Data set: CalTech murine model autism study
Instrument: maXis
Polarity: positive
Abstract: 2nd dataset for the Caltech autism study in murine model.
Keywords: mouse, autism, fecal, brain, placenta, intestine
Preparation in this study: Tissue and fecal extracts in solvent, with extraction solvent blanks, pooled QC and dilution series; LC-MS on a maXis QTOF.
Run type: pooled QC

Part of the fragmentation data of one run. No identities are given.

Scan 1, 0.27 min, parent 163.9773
86.983 (81), 120.003 (77), 120.966 (128), 121.016 (104), 138.981 (53), 160.043 (74), 162.090 (49), 162.117 (93), 163.977 (1000)

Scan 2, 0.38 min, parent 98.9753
93.326 (86), 98.977 (1000)

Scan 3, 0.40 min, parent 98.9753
97.962 (32), 98.977 (1000)

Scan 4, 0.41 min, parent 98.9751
98.974 (1000), 99.184 (54)

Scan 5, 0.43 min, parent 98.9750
98.976 (1000)

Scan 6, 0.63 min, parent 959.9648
136.060 (100), 263.071 (43), 268.974 (68), 322.239 (93), 336.876 (75), 431.701 (43), 466.663 (96), 574.753 (64), 646.859 (39), 658.253 (68), 664.931 (57), 668.884 (64), 673.844 (107), 681.779 (43), 698.510 (39), 702.894 (61), 762.222 (114), 788.945 (46), 798.790 (50), 813.114 (118), 814.948 (64), 829.285 (107), 839.414 (89), 861.944 (43), 921.937 (64), 957.987 (93), 959.965 (1000)

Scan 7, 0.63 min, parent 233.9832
114.951 (125), 118.084 (143), 131.948 (96), 132.958 (360), 132.973 (246), 142.955 (224), 144.961 (77), 149.938 (103), 150.970 (228), 155.973 (125), 156.960 (88), 158.932 (140), 163.009 (81), 168.975 (74), 172.954 (85), 173.959 (74), 174.968 (129), 180.906 (110), 189.008 (85), 191.003 (74), 191.041 (74), 191.965 (169), 192.977 (1000), 193.005 (129), 194.984 (81), 207.014 (169), 209.982 (232), 210.975 (77)

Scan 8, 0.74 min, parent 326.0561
98.973 (109), 103.035 (84), 113.034 (92), 124.007 (80), 125.090 (134), 130.050 (193), 136.061 (84), 140.066 (101), 148.999 (147), 158.988 (92), 165.053 (88), 176.992 (130), 207.015 (101), 208.890 (84), 216.998 (143), 222.980 (151), 236.991 (134), 237.917 (113), 243.030 (113), 246.008 (84), 249.042 (88), 262.035 (105), 268.126 (231), 292.886 (88), 299.014 (113), 318.046 (126), 324.395 (88), 326.058 (1000)

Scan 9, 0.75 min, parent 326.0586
84.044 (135), 109.988 (96), 124.009 (103), 131.051 (78), 143.088 (96), 154.046 (114), 170.128 (100), 171.998 (93), 189.958 (139), 194.011 (78), 206.009 (103), 211.038 (160), 215.996 (75), 220.006 (93), 224.934 (82), 234.956 (117), 235.121 (117), 256.086 (167), 263.022 (157), 266.033 (75), 275.050 (78), 284.062 (125), 284.988 (85), 289.036 (107), 300.914 (78), 316.977 (100), 318.052 (153), 326.057 (1000)

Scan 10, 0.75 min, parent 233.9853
90.951 (109), 112.952 (94), 115.958 (94), 116.989 (252), 130.967 (183), 132.957 (337), 146.995 (104), 149.938 (89), 149.964 (109), 150.966 (198), 154.945 (153), 156.964 (139), 174.967 (772), 180.910 (64), 188.990 (124), 190.967 (109), 191.972 (624), 192.945 (64), 192.978 (1000), 193.031 (134), 194.005 (119), 197.015 (178), 210.985 (124), 229.940 (94)

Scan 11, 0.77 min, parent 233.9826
116.961 (101), 130.957 (89), 132.958 (1000), 133.929 (101), 142.955 (163), 147.975 (93), 150.968 (370), 151.971 (93), 155.973 (86), 156.030 (125), 163.001 (125), 168.976 (113), 173.957 (276), 174.108 (101), 174.965 (191), 174.994 (105), 191.986 (136), 192.940 (222), 192.973 (529), 193.033 (237), 194.004 (97), 194.962 (121), 207.026 (179), 208.017 (89), 209.982 (117), 210.993 (210), 214.958 (101), 227.967 (101)

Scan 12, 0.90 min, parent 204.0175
84.959 (163), 98.975 (789), 102.968 (68), 116.960 (75), 116.986 (194), 130.026 (71), 134.997 (95), 138.987 (68), 140.001 (170), 142.954 (160), 144.990 (68), 147.001 (85), 158.005 (75), 158.972 (408), 159.005 (129), 161.028 (75), 162.993 (170), 163.018 (265), 174.993 (95), 175.991 (75), 176.984 (1000), 177.966 (85), 180.985 (139), 181.026 (133), 185.043 (92), 195.019 (259), 196.979 (68), 204.016 (208)

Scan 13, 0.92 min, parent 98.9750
98.975 (1000)

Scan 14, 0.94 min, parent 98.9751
98.063 (21), 98.975 (1000)

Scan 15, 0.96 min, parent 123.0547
78.036 (65), 123.055 (1000)

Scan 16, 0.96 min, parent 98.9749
98.975 (1000)

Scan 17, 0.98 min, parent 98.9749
98.513 (14), 98.975 (1000), 99.065 (39)

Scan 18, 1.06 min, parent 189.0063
95.051 (145), 98.974 (1000), 100.990 (115), 116.961 (200), 116.986 (281), 128.982 (213), 134.976 (89), 143.001 (94), 146.917 (81), 146.943 (123), 147.943 (94), 151.009 (106), 159.965 (89), 162.968 (85), 163.015 (119), 172.008 (72), 172.976 (89), 177.013 (102), 179.968 (128), 182.940 (85), 183.019 (140), 189.009 (459)

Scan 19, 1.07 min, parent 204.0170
84.961 (78), 98.975 (1000), 100.979 (81), 102.970 (182), 116.984 (135), 121.008 (125), 131.085 (101), 132.958 (169), 133.955 (98), 134.998 (294), 140.004 (91), 144.978 (88), 145.008 (84), 158.019 (112), 158.975 (270), 159.974 (81), 162.011 (91), 168.094 (78), 176.984 (808), 177.009 (338), 177.985 (81), 178.122 (112), 179.034 (98), 180.014 (226), 180.996 (149), 181.972 (98), 185.121 (98), 195.019 (341)

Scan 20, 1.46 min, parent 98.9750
97.990 (45), 98.975 (1000)

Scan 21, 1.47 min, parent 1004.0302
393.857 (47), 520.661 (54), 542.801 (76), 634.359 (60), 682.846 (85), 737.785 (47), 760.909 (88), 814.783 (82), 850.729 (60), 853.774 (54), 880.392 (95), 885.637 (73), 894.756 (73), 897.357 (57), 913.814 (79), 929.814 (44), 944.000 (1000), 944.899 (91), 944.979 (114), 945.013 (104), 959.086 (60), 996.742 (41), 1001.292 (76)

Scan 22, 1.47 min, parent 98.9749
98.033 (22), 98.975 (1000), 99.080 (25)

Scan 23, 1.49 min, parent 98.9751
97.969 (22), 98.523 (38), 98.975 (1000)

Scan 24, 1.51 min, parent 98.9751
98.324 (28), 98.974 (1000), 99.044 (76)

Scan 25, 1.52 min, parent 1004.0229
380.103 (99), 515.309 (59), 562.948 (67), 576.841 (75), 719.339 (103), 719.939 (123), 736.344 (55), 795.411 (43), 798.490 (59), 852.667 (71), 856.355 (67), 864.402 (79), 865.703 (59), 902.001 (95), 920.522 (87), 943.989 (1000), 944.988 (245), 945.849 (59), 981.691 (75)

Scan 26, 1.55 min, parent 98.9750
84.899 (51), 98.975 (1000)

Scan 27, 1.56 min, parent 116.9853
98.974 (1000), 99.042 (82), 105.042 (159), 116.984 (105)

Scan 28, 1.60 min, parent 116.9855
75.017 (67), 75.043 (97), 91.054 (78), 98.976 (1000), 116.985 (275)

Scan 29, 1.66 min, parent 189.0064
85.100 (187), 98.978 (1000), 100.972 (187), 100.992 (140), 116.986 (327), 118.991 (271), 128.965 (196), 130.962 (168), 134.998 (280), 139.999 (150), 142.999 (421), 146.991 (243), 148.976 (168), 159.013 (178), 159.971 (206), 160.009 (224), 161.009 (318), 165.008 (290), 167.013 (234), 172.988 (290), 173.022 (196), 179.023 (140), 180.018 (271), 183.033 (215), 189.010 (897)

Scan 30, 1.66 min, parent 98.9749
98.975 (1000)

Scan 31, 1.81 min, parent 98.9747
98.976 (1000)

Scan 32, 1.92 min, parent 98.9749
98.974 (1000)

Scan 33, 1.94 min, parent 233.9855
116.987 (110), 132.957 (699), 134.937 (94), 135.008 (80), 137.129 (67), 142.953 (124), 144.979 (104), 145.038 (90), 149.965 (74), 150.974 (408), 155.975 (77), 163.018 (74), 166.979 (87), 173.955 (90), 174.972 (568), 177.006 (80), 179.112 (110), 180.015 (80), 189.008 (204), 191.972 (311), 192.979 (1000), 193.214 (77), 205.037 (94), 207.019 (97), 209.980 (161), 210.990 (84), 220.131 (94), 227.998 (70)

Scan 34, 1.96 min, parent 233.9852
98.975 (181), 116.963 (125), 119.000 (93), 129.023 (125), 130.958 (144), 132.961 (403), 134.997 (167), 144.994 (116), 150.971 (426), 160.026 (79), 162.006 (74), 168.976 (88), 173.962 (167), 174.974 (148), 174.990 (111), 175.027 (102), 177.958 (125), 177.978 (102), 191.972 (523), 192.984 (1000), 204.918 (134), 206.001 (111), 206.986 (79), 207.014 (130), 209.968 (116), 210.961 (97), 225.025 (125), 229.949 (111)

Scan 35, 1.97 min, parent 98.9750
98.974 (1000)

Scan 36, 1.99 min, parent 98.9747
80.990 (15), 98.976 (1000)

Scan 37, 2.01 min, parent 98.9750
98.975 (1000)

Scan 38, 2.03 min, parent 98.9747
98.975 (1000)

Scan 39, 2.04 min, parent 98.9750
78.011 (46), 98.974 (1000)

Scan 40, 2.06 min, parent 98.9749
96.001 (30), 98.975 (1000)

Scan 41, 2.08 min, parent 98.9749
74.974 (24), 98.975 (1000)

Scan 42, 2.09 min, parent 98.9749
96.006 (26), 98.975 (1000)

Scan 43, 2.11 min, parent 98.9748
98.919 (20), 98.954 (66), 98.975 (1000), 99.044 (22)

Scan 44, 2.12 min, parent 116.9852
91.945 (43), 98.975 (1000), 116.983 (259)

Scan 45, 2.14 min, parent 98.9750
98.904 (18), 98.976 (1000)

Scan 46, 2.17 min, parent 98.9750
98.975 (1000), 99.025 (17)

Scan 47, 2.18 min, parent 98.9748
98.062 (28), 98.975 (1000), 99.080 (24), 99.210 (42)

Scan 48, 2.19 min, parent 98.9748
98.074 (39), 98.975 (1000), 99.031 (13), 99.088 (25)

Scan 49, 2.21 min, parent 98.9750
98.975 (1000), 99.039 (12)

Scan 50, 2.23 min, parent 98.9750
98.974 (1000)

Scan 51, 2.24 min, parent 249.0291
98.977 (136), 111.039 (40), 116.989 (54), 128.984 (57), 132.959 (119), 136.063 (76), 138.966 (51), 143.008 (173), 152.986 (54), 161.017 (170), 166.932 (51), 168.976 (59), 171.988 (57), 174.987 (62), 181.000 (71), 181.076 (51), 188.975 (102), 189.005 (261), 189.083 (51), 195.021 (62), 197.017 (65), 207.018 (1000), 208.967 (62), 224.990 (57), 225.026 (320), 229.078 (79), 231.124 (65), 239.020 (48)
